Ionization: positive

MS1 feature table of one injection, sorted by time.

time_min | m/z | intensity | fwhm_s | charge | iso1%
17.69 | 446.897 | 3.4e1 | 3 | - | -
17.69 | 1144.755 | 2.5e1 | 5 | - | -
17.70 | 642.589 | 8.5e1 | 3 | - | -
17.70 | 802.799 | 8.4e1 | 7 | - | -
17.70 | 1314.754 | 6.9e1 | 2 | - | -
17.70 | 494.467 | 5.5e1 | 9 | - | -
17.70 | 504.458 | 5.0e1 | 6 | - | -
17.71 | 687.647 | 1.0e2 | 6 | - | -
17.71 | 1212.824 | 2.0e1 | 4 | - | -
17.72 | 628.581 | 8.6e1 | 4 | - | -
17.72 | 469.935 | 8.0e1 | 6 | - | -
17.72 | 242.935 | 4.3e1 | 6 | - | -
17.72 | 513.535 | 3.3e1 | 4 | - | -
17.72 | 1008.801 | 2.4e1 | 6 | - | -
17.72 | 574.533 | 1.0e2 | 7 | - | -
17.72 | 629.580 | 9.8e1 | 7 | - | -
17.72 | 741.876 | 7.2e1 | 6 | - | -
17.72 | 1081.847 | 4.6e1 | 7 | - | -
17.72 | 480.449 | 4.4e1 | 3 | - | -
17.73 | 563.532 | 9.7e1 | 8 | - | -
17.74 | 567.562 | 1.0e2 | 7 | - | -
17.74 | 603.562 | 1.0e2 | 6 | - | -
17.74 | 697.637 | 7.5e1 | 6 | - | -
17.74 | 555.551 | 6.6e1 | 4 | - | -
17.74 | 585.515 | 6.1e1 | 4 | - | -
17.74 | 498.505 | 5.8e1 | 4 | - | -
17.75 | 526.531 | 1.1e2 | 5 | - | -
17.75 | 549.522 | 9.6e1 | 6 | - | -
17.75 | 685.650 | 8.6e1 | 5 | - | -
17.75 | 401.938 | 4.5e1 | 4 | - | -
17.75 | 824.761 | 2.2e1 | 3 | - | -
17.76 | 643.596 | 9.4e1 | 9 | - | -
17.76 | 599.537 | 8.6e1 | 5 | - | -
17.76 | 587.531 | 8.1e1 | 12 | - | -
17.76 | 512.513 | 6.3e1 | 5 | - | -
17.77 | 589.543 | 1.0e2 | 5 | - | -
17.77 | 689.665 | 1.0e2 | 7 | - | -
17.77 | 691.684 | 9.5e1 | 4 | - | -
17.77 | 601.548 | 9.1e1 | 8 | - | -
17.77 | 546.511 | 8.3e1 | 3 | - | -
17.77 | 537.518 | 8.0e1 | 7 | - | -
17.77 | 730.703 | 8.1e1 | 3 | - | -
17.77 | 573.505 | 6.9e1 | 3 | - | -
17.77 | 506.481 | 5.7e1 | 5 | - | -
17.78 | 642.601 | 9.1e1 | 5 | - | -
17.78 | 101.072 | 8.9e1 | 13 | - | -
17.78 | 726.682 | 6.5e1 | 7 | - | -
17.79 | 671.626 | 9.4e1 | 12 | - | -
17.79 | 115.088 | 8.0e1 | 3 | - | -
17.79 | 732.717 | 7.6e1 | 5 | - | -
17.79 | 705.689 | 7.0e1 | 3 | - | -
17.82 | 107.962 | 7.1e1 | 3 | - | -
17.82 | 109.963 | 6.7e1 | 3 | - | -
17.83 | 121.962 | 9.0e1 | 2 | - | -
17.83 | 103.507 | 8.3e1 | 2 | - | -
17.83 | 313.279 | 5.0e1 | 4 | - | -
17.83 | 108.964 | 3.6e1 | 3 | - | -
17.83 | 165.993 | 7.7e1 | 5 | - | -
17.83 | 414.777 | 3.0e1 | 3 | - | -
17.84 | 169.983 | 1.0e2 | 8 | - | -
17.85 | 276.882 | 2.5e1 | 3 | - | -
17.85 | 451.825 | 2.4e1 | 4 | - | -
17.87 | 287.889 | 9.0e1 | 5 | - | -
17.87 | 259.894 | 5.9e1 | 4 | - | -
17.88 | 463.788 | 1.6e1 | 3 | - | -
17.88 | 181.001 | 1.3e1 | 4 | - | -
17.88 | 117.940 | 2.1e1 | 4 | - | -
17.89 | 253.835 | 3.5e1 | 3 | - | -
17.89 | 413.752 | 1.6e1 | 4 | - | -
17.90 | 133.931 | 9.4e1 | 3 | - | -
17.90 | 112.960 | 6.6e1 | 7 | - | -
17.90 | 156.968 | 4.5e1 | 5 | - | -
17.90 | 295.859 | 3.3e1 | 3 | - | -
17.91 | 149.954 | 5.9e1 | 4 | - | -
17.91 | 140.964 | 4.5e1 | 6 | - | -
17.91 | 103.959 | 1.4e1 | 3 | - | -
17.92 | 171.999 | 6.9e1 | 16 | - | -
17.92 | 184.983 | 4.4e1 | 5 | - | -
17.93 | 110.522 | 5.7e1 | 11 | - | -
17.93 | 126.965 | 2.8e1 | 3 | - | -
17.93 | 108.964 | 1.8e1 | 2 | - | -
17.94 | 145.941 | 4.7e1 | 7 | - | -
17.94 | 451.802 | 2.4e1 | 4 | - | -
17.95 | 159.975 | 9.8e1 | 12 | - | -
17.95 | 124.966 | 1.5e1 | 5 | - | -
17.96 | 144.987 | 5.5e1 | 7 | - | -
17.96 | 133.936 | 1.8e1 | 3 | - | -
17.96 | 454.795 | 1.3e1 | 5 | - | -
17.97 | 414.754 | 7.3e1 | 4 | - | -
17.97 | 310.855 | 6.3e1 | 4 | - | -
17.97 | 502.764 | 1.9e1 | 5 | - | -
17.98 | 185.970 | 7.2e1 | 5 | - | -
17.98 | 210.928 | 5.4e1 | 6 | - | -
17.98 | 236.957 | 3.8e1 | 4 | - | -
17.98 | 457.777 | 2.1e1 | 5 | - | -
17.98 | 332.876 | 1.9e1 | 5 | - | -
17.99 | 142.969 | 9.7e1 | 12 | - | -
17.99 | 408.793 | 4.1e1 | 8 | - | -
17.99 | 112.019 | 3.3e1 | 9 | - | -
17.99 | 134.478 | 2.8e1 | 8 | - | -
